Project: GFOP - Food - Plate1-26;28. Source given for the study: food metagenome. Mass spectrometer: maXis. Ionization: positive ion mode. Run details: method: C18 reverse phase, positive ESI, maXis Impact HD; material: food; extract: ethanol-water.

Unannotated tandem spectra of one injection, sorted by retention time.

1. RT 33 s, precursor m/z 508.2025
m/z (Th): 103.0539,107.0481,120.0795,121.0830,131.0482,149.0575,166.0854,167.0883,291.0950
RelativeIntensity: 341,127,9077,926,259,728,10000,1327,323

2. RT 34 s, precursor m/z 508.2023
m/z (Th): 103.0522,120.0795,121.0829,131.0485,145.0462,149.0565,150.0624,166.0852,167.0901,291.0958
RelativeIntensity: 240,10000,1038,421,175,792,208,9531,964,303

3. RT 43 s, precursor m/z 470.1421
m/z (Th): 138.0644,181.0706,182.0733,237.0289,255.0389,273.0498,399.0832,403.1049,417.0933,418.0983
RelativeIntensity: 817,10000,1013,841,1144,2367,816,1121,3274,720

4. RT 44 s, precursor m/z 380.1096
m/z (Th): 138.0647,181.0712,182.0734,203.0522,220.1170,221.0624,237.0289,252.0721,255.0400,273.0493
RelativeIntensity: 1764,10000,1076,9126,739,1234,1246,558,2246,4036

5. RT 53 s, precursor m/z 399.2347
m/z (Th): 84.0442,86.0951,112.0848,116.0684,129.0645,158.0909,169.1331,175.1177,197.1272,399.2344
RelativeIntensity: 640,1237,645,2427,1471,4285,643,3164,7124,10000

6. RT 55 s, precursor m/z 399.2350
m/z (Th): 86.0949,112.0856,116.0696,129.0643,158.0914,175.1181,197.1274,198.1303,271.1768,399.2352
RelativeIntensity: 1936,908,2246,1553,5210,3296,8003,938,836,10000

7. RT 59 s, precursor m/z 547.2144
m/z (Th): 146.0597,159.0915,188.0694,189.0745,205.0970
RelativeIntensity: 1063,540,10000,1249,3398

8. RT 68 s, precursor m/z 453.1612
m/z (Th): 147.0430,148.0473,175.1179,201.0975,202.0707,248.0780,261.1197,307.1244,308.1285,453.1617
RelativeIntensity: 10000,858,2903,462,1198,893,4517,6650,1228,1993

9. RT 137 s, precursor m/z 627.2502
m/z (Th): 138.0619,195.0867,196.0899,542.0070,623.0306,624.0333,625.0327
RelativeIntensity: 206,10000,1438,230,166,2084,215

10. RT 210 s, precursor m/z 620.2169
m/z (Th): 331.9536,393.9681,413.9743,415.9688,455.9859,475.9918,477.9863,540.0042,541.0087,558.0133
RelativeIntensity: 751,1986,1288,1349,1617,1671,3362,10000,1061,2937

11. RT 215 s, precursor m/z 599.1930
m/z (Th): 120.0795,313.0786,455.1451,461.1319,537.1917,538.1929,539.1661,581.2006,596.2858,599.1936
RelativeIntensity: 198,226,415,207,1918,437,501,185,348,10000

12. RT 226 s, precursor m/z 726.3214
m/z (Th): 153.0149,299.1235,414.1463,438.7233,519.7522,633.8080,644.7911,645.2875,724.3252,726.3243
RelativeIntensity: 1181,1287,1051,878,903,934,1268,1249,1664,10000

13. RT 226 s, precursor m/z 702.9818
m/z (Th): 101.0684,110.0692,136.0740,173.0883,201.0854,258.1060,297.1063,438.2079,466.2060,579.2823
RelativeIntensity: 2043,1492,10000,1660,1331,1288,3337,1605,2822,1288

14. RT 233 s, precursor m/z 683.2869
m/z (Th): 97.0275,106.0271,124.0377,220.0596,238.0687,317.0807,389.1964,417.1751,544.1686,683.2880
RelativeIntensity: 1796,663,629,3425,1816,1948,1191,625,959,10000

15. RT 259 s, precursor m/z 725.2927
m/z (Th): 207.0579,274.1122,313.0521,359.0912,373.0837,389.2064,725.2968
RelativeIntensity: 585,399,590,1100,414,490,10000

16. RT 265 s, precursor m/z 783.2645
m/z (Th): 97.0259,127.0364,145.0464,167.0313,175.0380,207.0634,208.0665,253.1039,275.0900,321.0934
RelativeIntensity: 280,306,220,357,1078,10000,1096,299,356,428

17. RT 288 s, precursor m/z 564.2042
m/z (Th): 97.0266,98.0318,106.0279,124.0367,220.0600,238.0705,254.0611,256.0793,442.1334,443.1352
RelativeIntensity: 10000,939,1520,1349,3540,1753,1509,1093,5645,950

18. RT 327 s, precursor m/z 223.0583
m/z (Th): 164.1066,169.0306,182.1156,190.9984,207.0312,209.0119
RelativeIntensity: 1772,2070,9795,4980,4814,10000

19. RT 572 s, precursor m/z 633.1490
m/z (Th): 223.0637,225.0550,299.0635,300.0585,301.0594,355.0666,356.0679,357.0670,358.0693,633.1470
RelativeIntensity: 794,605,945,544,778,1216,931,1942,557,10000

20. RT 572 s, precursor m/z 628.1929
m/z (Th): 223.0620,225.0412,285.0081,299.0610,300.0633,355.0679,356.0666,357.0658,359.0286,371.1006
RelativeIntensity: 6934,3086,3989,6108,1687,10000,3179,2030,3210,2367

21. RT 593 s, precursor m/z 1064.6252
m/z (Th): 152.0695,220.0350,365.1055,466.1313,599.5027,600.5042,601.5090,818.5342,819.5332,1064.6273
RelativeIntensity: 600,1617,542,769,10000,3909,951,1696,770,754

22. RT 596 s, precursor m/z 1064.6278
m/z (Th): 152.0678,220.0347,250.0462,466.1291,599.5015,600.5045,601.5076,818.5292,819.5412,1064.6300
RelativeIntensity: 555,1837,545,831,10000,4221,1040,2201,1124,656

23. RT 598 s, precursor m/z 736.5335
m/z (Th): 184.0708,320.2537,365.1033,482.3072,556.4791,734.5419,736.5330
RelativeIntensity: 86,84,70,85,64,56,10000

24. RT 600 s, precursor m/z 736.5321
m/z (Th): 184.0772,365.1011,556.4859,733.5453,736.5323
RelativeIntensity: 107,80,79,84,10000

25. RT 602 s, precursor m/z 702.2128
m/z (Th): 223.0626,225.0428,285.0083,299.0592,355.0680,356.0687,357.0658,359.0257,371.0973,429.0872
RelativeIntensity: 4783,1644,2864,5601,10000,3403,1915,4050,2345,2439

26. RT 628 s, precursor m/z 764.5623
m/z (Th): 184.0713,185.0770,284.8119,365.1046,366.1064,761.5820,762.5690,764.5639
RelativeIntensity: 3000,452,231,318,355,316,202,10000

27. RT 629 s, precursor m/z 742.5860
m/z (Th): 149.0425,167.0545,239.0929,262.2502,263.2533,299.0607,300.0607,359.0275,415.0359,544.5085
RelativeIntensity: 1848,2900,2097,10000,1815,9146,1970,4363,2327,2155

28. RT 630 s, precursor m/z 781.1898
m/z (Th): 184.0714,223.0626,299.0613,300.0592,301.0586,355.0701,356.0681,357.0676,359.0260,781.1871
RelativeIntensity: 2744,769,1170,622,545,1479,944,1192,754,10000

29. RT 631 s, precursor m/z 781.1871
m/z (Th): 184.0728,223.0633,299.0623,355.0677,356.0707,357.0669,360.0294,361.0256,371.0996,781.1874
RelativeIntensity: 5112,868,1290,2029,1606,2034,920,910,720,10000

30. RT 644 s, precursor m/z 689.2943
m/z (Th): 190.9018,281.0479,327.2520,349.2369,355.2828,365.0987,377.2659,521.3812,522.3793,523.3837
RelativeIntensity: 1180,492,814,568,2725,535,1108,10000,3655,1141

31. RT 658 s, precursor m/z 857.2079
m/z (Th): 190.9054,355.0769,356.0768,357.0668,358.0695,359.0585,361.0234,365.0998,855.2048,857.2053
RelativeIntensity: 415,672,574,699,475,464,574,934,10000,5200

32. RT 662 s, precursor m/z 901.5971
m/z (Th): 87.0436,229.1407,365.1021,475.2886,552.5059,591.3746,650.4269,765.4964,823.5450,901.5948
RelativeIntensity: 306,313,570,306,294,306,298,374,302,10000

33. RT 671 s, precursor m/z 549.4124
m/z (Th): 109.0998,155.1427,355.2792,377.2650,383.3123,546.4058,547.3422,549.4124
RelativeIntensity: 1610,2290,2559,2683,1860,1484,1646,10000

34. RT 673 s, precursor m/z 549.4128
m/z (Th): 383.3140,546.3930,547.3760,549.4122
RelativeIntensity: 2219,2247,2507,10000

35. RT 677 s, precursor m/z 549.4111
m/z (Th): 193.0106,271.1916,293.1693,305.1368,355.2849,439.3832,546.3824,549.4133
RelativeIntensity: 1632,1715,1783,1783,1152,2332,1057,10000

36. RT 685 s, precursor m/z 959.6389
m/z (Th): 649.4175,650.4187,765.4894,823.5439,957.6563,959.6375
RelativeIntensity: 393,469,419,351,338,10000

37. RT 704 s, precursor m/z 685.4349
m/z (Th): 683.4346,685.4341
RelativeIntensity: 79,10000

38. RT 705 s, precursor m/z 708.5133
m/z (Th): 439.1992,495.2653,496.2670,551.3248,552.3307,553.3355,607.3897,608.3928,663.4507,664.4581
RelativeIntensity: 997,5835,2135,7329,3127,816,10000,3396,7075,4373

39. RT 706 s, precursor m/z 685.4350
m/z (Th): 685.4346
RelativeIntensity: 10000

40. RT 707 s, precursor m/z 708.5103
m/z (Th): 439.2031,495.2642,496.2678,551.3274,552.3316,607.3903,608.3940,663.4520,664.4552,665.4584
RelativeIntensity: 1360,7417,2366,9399,3467,10000,4062,7876,3984,1212

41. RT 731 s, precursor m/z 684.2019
m/z (Th): 149.0431,167.0536,225.0412,239.0932,285.0091,299.0577,355.0685,359.0271,360.0305,429.0891
RelativeIntensity: 3022,2871,4165,7471,2542,3394,5088,10000,3933,6646

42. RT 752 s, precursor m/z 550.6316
m/z (Th): 550.5577,550.6279
RelativeIntensity: 806,10000
